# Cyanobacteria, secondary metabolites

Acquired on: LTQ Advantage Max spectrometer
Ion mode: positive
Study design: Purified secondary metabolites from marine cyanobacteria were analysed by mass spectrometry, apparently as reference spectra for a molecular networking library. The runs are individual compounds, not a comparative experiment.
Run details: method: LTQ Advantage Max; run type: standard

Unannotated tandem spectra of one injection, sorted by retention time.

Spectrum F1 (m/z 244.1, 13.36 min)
226.1 100
163.1 65
198.0 62
244.4 45
229.0 38
108.0 29
185.4 29
124.3 15
146.4 12
187.2 10
171.8 7
188.4 6
173.3 5
112.2 5

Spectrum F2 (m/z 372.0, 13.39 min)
259.2 100
353.5 96
167.9 82
282.0 52
354.5 39
281.4 37
258.4 14
139.8 12
147.2 11
265.7 9
299.3 8
192.1 7
268.8 7
372.0 6
278.9 6
132.9 5
227.2 5
335.2 5
175.9 5
227.9 4
351.7 4
225.3 4
201.9 3
336.5 3
235.9 3
156.5 3
349.2 3
328.4 2

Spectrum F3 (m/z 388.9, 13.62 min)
371.1 100
236.4 51
297.0 49
360.3 34
181.4 31
319.2 26
183.1 25
370.4 25
298.1 24
285.4 24
227.2 23
204.3 22
295.9 18
274.0 18
355.5 15
189.1 15
345.4 14
352.3 13
303.9 12
344.8 12
137.3 11
153.8 7
271.5 6
146.3 6
148.9 6
259.0 5

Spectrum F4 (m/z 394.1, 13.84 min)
322.1 100
292.2 86
376.2 38
192.8 10
385.6 8
291.5 7
274.1 7
358.5 5
359.2 4
323.3 3
384.6 3
324.2 3
208.1 2

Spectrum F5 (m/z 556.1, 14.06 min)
538.1 100
426.3 31
302.2 16
288.2 8
209.1 6
425.7 5
306.2 4
191.1 4
368.4 4
385.8 4
520.3 4
221.8 3
510.4 3
439.3 2
353.3 2
219.4 2
466.2 2
430.1 2
246.6 2

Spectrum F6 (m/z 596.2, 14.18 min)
536.2 100
379.0 59
578.2 22
462.9 15
560.5 12
550.2 7
524.5 7
378.3 6
507.1 6
322.2 6
506.3 6
518.4 5
489.2 4
448.3 4
418.2 3
523.2 3
281.2 3
435.3 2
478.3 2
432.2 2
488.3 2
380.2 2

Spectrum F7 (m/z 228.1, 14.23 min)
193.1 100
210.3 100
211.2 84
175.1 48
228.3 13
109.1 6
97.1 5
151.1 4
95.2 4
111.1 3
129.0 3
147.1 3
121.1 3
155.0 3
119.2 3
112.9 3
127.3 3
216.1 2
115.1 2

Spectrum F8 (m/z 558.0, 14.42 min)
539.2 100
427.2 72
540.4 31
303.1 27
521.3 23
426.4 21
302.2 19
288.2 8
238.0 8
305.5 7
438.6 7
300.0 7
409.0 7
494.2 7
467.0 7
222.3 6
316.8 5
192.0 5
397.2 5
288.9 5
422.9 4
178.3 4
454.9 4
486.5 4
429.9 4
191.2 4
372.1 3
532.9 3

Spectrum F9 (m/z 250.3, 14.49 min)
250.2 100
227.0 36
140.4 28
244.1 23
233.5 17
242.3 15
153.1 15
232.8 14
196.1 11
161.1 9
168.1 9
227.9 8
122.4 8
97.3 6
221.4 5
190.1 5
183.9 5
138.4 4
176.4 3

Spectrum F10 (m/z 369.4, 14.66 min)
369.4 100
299.3 17
225.2 8
300.4 8
295.3 8
207.2 5
226.2 5
165.0 4
208.3 3
281.3 3
296.4 2
195.3 2
166.2 1
137.3 1
282.3 1
221.1 1
151.1 1
196.2 1
155.1 1
167.1 1
223.1 1
138.1 1

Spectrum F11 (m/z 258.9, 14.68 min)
175.3 100
241.4 94
213.2 66
214.1 62
215.2 44
189.3 38
235.4 38
198.6 36
200.4 35
89.3 32
240.0 32
199.3 28
203.3 24
173.1 19
185.1 17
221.1 15
169.9 13
201.3 12
152.2 12
225.9 9
88.4 8
161.0 7
112.9 6
242.0 5
150.0 5

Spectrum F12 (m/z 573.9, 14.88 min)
556.2 100
555.0 92
536.8 53
437.9 45
502.4 44
301.9 36
505.2 32
437.1 32
461.4 30
552.6 25
447.6 19
393.8 16
482.8 14
221.7 11
303.1 9
330.2 8
370.1 8
505.9 7
195.1 7
425.3 6
408.3 4
340.3 4

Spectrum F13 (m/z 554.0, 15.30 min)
536.1 100
302.2 65
482.4 33
408.0 30
304.1 20
385.8 19
518.2 17
426.0 14
207.2 11
336.1 9
464.2 8
235.1 7
295.7 7
322.1 7
182.1 7
536.9 7
222.1 6
312.1 6
483.4 6
470.2 5
181.4 5
522.3 5
300.1 5
286.1 4
232.1 4
350.0 4
451.2 4
508.5 4

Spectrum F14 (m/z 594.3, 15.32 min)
534.2 100
576.3 34
477.2 29
448.3 28
504.3 23
494.3 17
379.0 13
476.5 8
558.2 7
378.2 6
380.3 5
522.3 5
486.3 5
435.2 3
408.2 3
322.3 2
434.4 2
559.1 2

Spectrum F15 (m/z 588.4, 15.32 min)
570.2 100
552.1 22
302.3 21
458.2 21
569.5 17
516.2 17
386.0 14
442.1 13
383.1 11
476.1 10
422.1 9
578.7 9
451.6 9
314.2 6
554.2 6
546.2 6
427.1 5
541.5 5
558.9 5
365.9 5
479.3 5
443.3 4
450.3 4
310.3 3
440.1 3
474.3 2
419.1 2
545.2 2

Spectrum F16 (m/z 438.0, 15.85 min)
234.0 100
348.0 80
419.9 22
206.0 22
233.4 19
347.3 10
419.3 7
205.3 4
302.2 3
365.4 2

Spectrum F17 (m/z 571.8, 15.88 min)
470.1 100
490.5 88
496.8 86
340.1 67
538.2 65
367.7 58
553.8 46
302.3 39
562.5 38
441.4 38
301.3 35
394.1 32
526.8 30
552.7 29
412.8 29
410.2 28
424.3 23
452.7 22
328.5 16
426.2 16
191.0 15
366.7 15
169.3 14
500.8 14
465.3 13
536.3 13
184.3 12
457.1 12

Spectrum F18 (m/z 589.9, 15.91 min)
571.0 100
572.2 86
555.3 55
518.2 34
573.3 21
302.3 20
517.3 17
424.2 16
556.1 15
387.1 13
543.8 12
457.1 11
399.2 10
367.0 10
515.5 7
322.8 6
303.6 5
516.2 5
376.8 5
476.3 5
230.3 5
303.0 5
211.6 4
589.9 4
478.0 4
481.1 3
526.9 3
225.4 3

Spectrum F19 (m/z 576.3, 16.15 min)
504.2 100
380.2 33
505.3 22
308.2 6
558.2 3
390.3 2
381.3 2

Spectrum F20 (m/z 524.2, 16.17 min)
319.8 100
434.1 72
506.3 66
292.1 59
302.1 49
452.3 30
505.7 28
223.2 27
311.9 15
433.3 15
198.0 12
167.2 8
274.2 7
300.1 6
290.7 5
291.4 4
301.5 4
451.5 3
267.9 3
170.2 3
205.3 3
338.3 2
311.3 2

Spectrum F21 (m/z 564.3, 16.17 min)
546.2 100
380.2 15
492.3 12
528.2 4
474.2 3

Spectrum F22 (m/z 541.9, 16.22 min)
523.3 100
300.2 55
451.0 44
522.5 44
470.2 43
514.3 40
469.4 34
340.8 30
302.8 23
358.9 22
513.1 21
510.2 21
494.5 20
413.2 20
465.4 20
339.9 20
398.2 20
503.0 19
337.0 19
253.0 18
358.1 18
301.7 17
502.2 16
438.6 16
394.1 15
428.0 15
291.2 15
395.3 14

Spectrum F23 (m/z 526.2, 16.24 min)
435.0 100
507.2 94
321.0 79
293.0 63
320.1 63
292.0 34
303.1 31
453.3 28
434.1 27
223.2 27
224.2 25
302.2 25
508.2 20
198.0 15
312.8 14
436.0 12
506.5 11
198.9 10
311.8 10
452.4 9
167.1 7
319.2 6
322.1 6
454.4 5
294.2 5
304.3 4
300.1 4
291.3 4

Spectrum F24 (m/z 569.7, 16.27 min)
551.5 100
550.7 99
524.1 89
534.4 77
497.3 55
400.3 51
383.1 50
552.3 35
424.4 27
512.3 24
498.2 24
533.2 23
514.9 21
560.5 20
349.8 19
452.9 19
495.4 17
537.4 16
399.5 16
482.4 15
312.5 12
347.2 12
434.3 12
567.5 12
536.1 11
396.6 9
548.9 8
393.9 8

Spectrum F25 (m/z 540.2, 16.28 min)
302.2 100
522.2 68
468.2 46
464.4 42
300.2 28
521.5 27
450.0 20
509.6 19
335.9 15
479.3 15
357.1 10
523.2 10
394.1 9
396.1 9
451.1 9
303.3 8
467.1 7
307.5 7
236.8 7
308.2 7
425.9 6
440.0 6
358.0 5
449.0 5
478.6 4
250.3 4
397.9 4
339.9 4

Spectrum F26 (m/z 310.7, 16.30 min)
292.0 100
143.1 37
292.9 37
287.6 32
298.1 26
255.0 25
302.3 25
236.4 24
226.0 24
265.2 19
252.1 19
310.3 19
267.3 19
233.2 18
274.1 17
162.3 15
266.2 14
108.8 14
253.5 13
173.7 13
275.3 10
116.3 10
220.3 9
279.2 7
165.1 6
309.0 5
270.1 5
215.5 3

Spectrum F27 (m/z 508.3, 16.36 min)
406.2 100
490.3 45
307.0 19
473.2 7
376.2 5
405.0 3
435.4 2
472.3 2
436.4 2
302.0 2

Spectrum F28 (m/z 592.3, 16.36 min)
574.2 100
324.1 91
548.3 19
520.2 12
380.3 10
530.3 9
575.2 8
492.3 4
476.2 4
252.0 3
502.3 2
379.2 2

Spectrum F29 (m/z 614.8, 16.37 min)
596.2 100
524.1 44
346.2 39
597.2 20
512.2 10
511.2 9
525.1 7
542.4 7
498.1 6
274.3 5
578.2 5
579.0 4
567.7 4
410.2 4
482.5 3
409.2 3
560.4 3
282.5 3
324.2 3
494.1 3
367.9 2
347.0 2
534.1 2
358.1 2
480.1 2
584.8 2

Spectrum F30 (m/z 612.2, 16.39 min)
510.1 100
594.2 45
578.3 22
408.2 13
322.1 12
560.2 11
394.1 10
492.3 9
379.0 8
366.1 7
338.1 6
464.3 6
576.4 4
522.0 4
434.3 3
356.1 3
424.2 2
281.2 2
394.8 2
496.8 2
409.0 2
357.0 2
491.5 2

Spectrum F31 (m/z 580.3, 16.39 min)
379.0 100
508.1 44
562.3 38
561.6 17
378.4 11
534.3 9
380.2 8
322.2 7
518.2 6
448.3 6
507.1 5
281.2 5
409.3 5
548.5 5
408.0 5
490.3 4
544.3 4
411.1 3
324.2 3
396.3 3
410.3 3
514.3 3
308.2 2

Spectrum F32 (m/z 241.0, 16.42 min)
223.0 100
205.5 27
241.1 24
199.0 24
179.0 22
113.0 16
128.9 14
195.3 14
150.8 12
107.1 11
204.8 10
111.3 5
204.2 3

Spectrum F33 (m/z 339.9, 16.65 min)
322.2 100
252.3 87
258.0 41
211.3 39
321.6 31
294.5 29
280.3 28
303.3 24
267.2 24
323.3 23
304.5 21
268.1 20
153.9 18
321.0 18
270.4 17
224.4 17
320.1 16
143.2 15
312.1 12
182.0 11
281.0 10
130.5 8
149.4 8
119.2 8
105.2 7
157.2 7
165.3 6
316.6 5

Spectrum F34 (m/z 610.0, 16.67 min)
354.9 100
562.4 64
508.2 57
592.3 39
564.1 37
538.2 31
284.8 30
478.3 30
580.2 29
408.3 28
372.5 24
591.2 23
577.0 20
379.3 18
299.5 16
298.8 15
422.3 14
578.2 14
269.1 13
524.8 13
546.2 12
453.4 12
295.3 11
282.6 9
489.3 9
439.0 9
297.5 9
296.2 9

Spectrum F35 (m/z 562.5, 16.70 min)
490.2 100
491.3 26
380.2 22
544.2 16
308.2 4
545.4 4
472.3 4
324.0 3
381.2 2
376.2 2

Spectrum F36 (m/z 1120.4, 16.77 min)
580.0 100
578.4 74
562.2 56
1046.8 56
1047.4 56
392.3 41
984.9 34
877.1 28
1048.4 24
706.8 20
1102.2 19
695.8 17
581.4 15
544.1 15
989.9 12
1080.3 10
915.1 8
1034.2 8
378.9 7
934.6 7
513.9 6
650.2 6
651.2 5
587.7 4
506.0 3

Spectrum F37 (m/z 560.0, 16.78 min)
488.3 100
541.1 39
523.4 23
303.2 22
380.2 20
524.8 16
505.4 11
540.1 11
324.1 9
302.2 8
391.4 7
460.4 7
426.2 6
374.3 6
386.9 5
259.2 5
349.1 4
461.1 4
181.6 4
489.9 3
432.4 3
281.3 3
273.0 2
367.1 2
304.4 2
206.3 2
431.4 2

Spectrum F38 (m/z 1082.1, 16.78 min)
945.1 100
1008.9 74
596.0 54
945.8 46
848.1 43
502.2 42
973.2 35
949.4 35
500.2 34
997.0 32
967.6 32
955.4 30
897.5 27
579.7 24
980.1 23
1066.3 22
631.4 21
967.0 20
340.9 15
1064.2 14
584.2 12
952.2 10
408.7 9
1031.1 7
507.3 6
391.2 4
464.2 4
1009.7 3

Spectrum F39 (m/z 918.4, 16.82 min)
805.3 100
804.5 69
803.7 65
802.9 47
765.2 45
578.2 37
679.2 35
814.9 27
680.2 22
512.1 20
602.2 20
871.8 18
691.2 17
540.5 16
604.0 14
514.2 14
846.4 12
889.0 11
646.1 11
451.0 11
603.2 9
671.3 9
536.8 8
617.8 8
714.3 7
398.4 7
898.6 6
763.5 4

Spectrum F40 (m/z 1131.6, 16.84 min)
1058.3 100
1059.3 83
589.3 57
588.1 45
1033.2 42
973.6 32
893.1 31
1046.3 26
587.1 24
862.0 23
945.8 21
874.5 17
516.6 17
902.9 16
709.3 15
820.5 13
586.1 13
958.5 13
514.7 13
1017.7 12
989.0 12
538.9 10
930.1 9
1045.4 8
919.2 8
951.5 8
851.8 8
837.9 8

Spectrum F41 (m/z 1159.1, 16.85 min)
602.2 100
512.2 27
601.4 14
1087.3 12
500.2 12
584.4 10
1139.6 9
1141.4 8
1069.4 7
580.3 6
955.0 6
582.0 6
1085.4 5
398.3 5
655.0 5
600.3 5
1105.1 4
973.3 4
1124.3 4
583.4 4
1057.2 4
460.3 4
562.3 3
1086.3 3
400.5 3
958.8 3
544.1 3
863.3 3

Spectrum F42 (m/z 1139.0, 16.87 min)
580.1 100
581.3 52
478.2 15
562.2 7
479.3 5
460.3 4
1065.1 4
1066.2 2
545.3 2

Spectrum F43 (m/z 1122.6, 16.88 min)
1049.1 100
1103.5 75
564.5 72
1031.0 67
579.8 58
678.3 36
1001.5 29
580.4 26
1104.1 26
773.3 22
1050.1 21
493.0 20
991.0 19
547.6 16
1029.5 16
918.6 15
988.8 15
900.2 13
334.2 4

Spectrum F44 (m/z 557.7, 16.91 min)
522.2 100
302.1 70
486.0 43
507.4 40
426.2 27
354.2 22
386.2 19
540.1 15
221.5 14
525.5 13
501.7 13
300.2 12
334.8 10
539.1 10
295.8 7
290.0 7
311.3 7
450.7 5
521.2 4
411.6 4
486.7 3
181.9 3

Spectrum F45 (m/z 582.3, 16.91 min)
563.3 100
479.2 94
478.2 24
546.3 24
564.3 21
473.1 18
480.3 16
545.4 15
380.1 14
379.4 13
491.2 12
547.2 8
562.7 5
381.2 5
472.2 5
359.2 4
358.2 3
378.4 3
377.2 3
324.2 3
509.3 3
474.2 2

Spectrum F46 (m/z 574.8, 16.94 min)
386.0 100
502.1 17
302.0 16
556.3 9
182.5 8
538.5 7
316.4 4
561.0 4
461.1 3
403.5 3
439.4 3
431.4 3
423.6 3
324.1 3
557.7 3
441.6 3
522.0 3
539.7 3

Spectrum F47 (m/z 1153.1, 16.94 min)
1081.1 100
578.2 99
1051.1 58
596.0 38
667.9 20
1033.3 16
494.1 14
841.2 14
560.2 14
506.0 12
1009.2 11
580.1 11
949.0 11
1045.1 10
859.2 9
1135.1 9
1063.2 9
409.2 9
727.0 8
961.3 8
390.9 8
991.2 7
913.2 6
488.1 6
407.1 5
953.3 5
407.7 5
931.3 5

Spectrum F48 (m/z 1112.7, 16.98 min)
1009.2 100
1038.8 54
825.4 39
990.8 31
1010.6 29
991.5 25
888.4 20
1093.3 19
917.5 16
1003.5 16
402.4 15
919.9 13
936.4 13
874.2 12
585.3 11
705.9 10
603.7 7
1041.3 7
399.3 6
517.6 6
708.6 5
753.1 3
1094.3 3
1039.7 3

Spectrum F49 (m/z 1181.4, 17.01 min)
1079.2 100
1109.2 72
1061.3 21
989.2 14
1007.3 12
1163.2 12
1091.3 11
602.2 8
584.3 7
823.2 6
500.1 5
891.2 5
909.3 4
977.1 4
512.2 3
709.2 3
1037.1 3
1019.3 3
1128.1 2
895.3 2

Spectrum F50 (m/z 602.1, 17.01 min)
584.2 100
512.1 80
500.2 33
530.3 20
416.2 8
398.2 8
567.2 7
400.9 5
529.6 4
563.3 4
566.3 3
346.2 3
430.1 3
499.6 3
344.0 3
494.2 2

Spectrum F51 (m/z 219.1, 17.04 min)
145.1 100
162.9 66
89.1 56
144.5 36
107.1 14
101.0 5
203.2 3
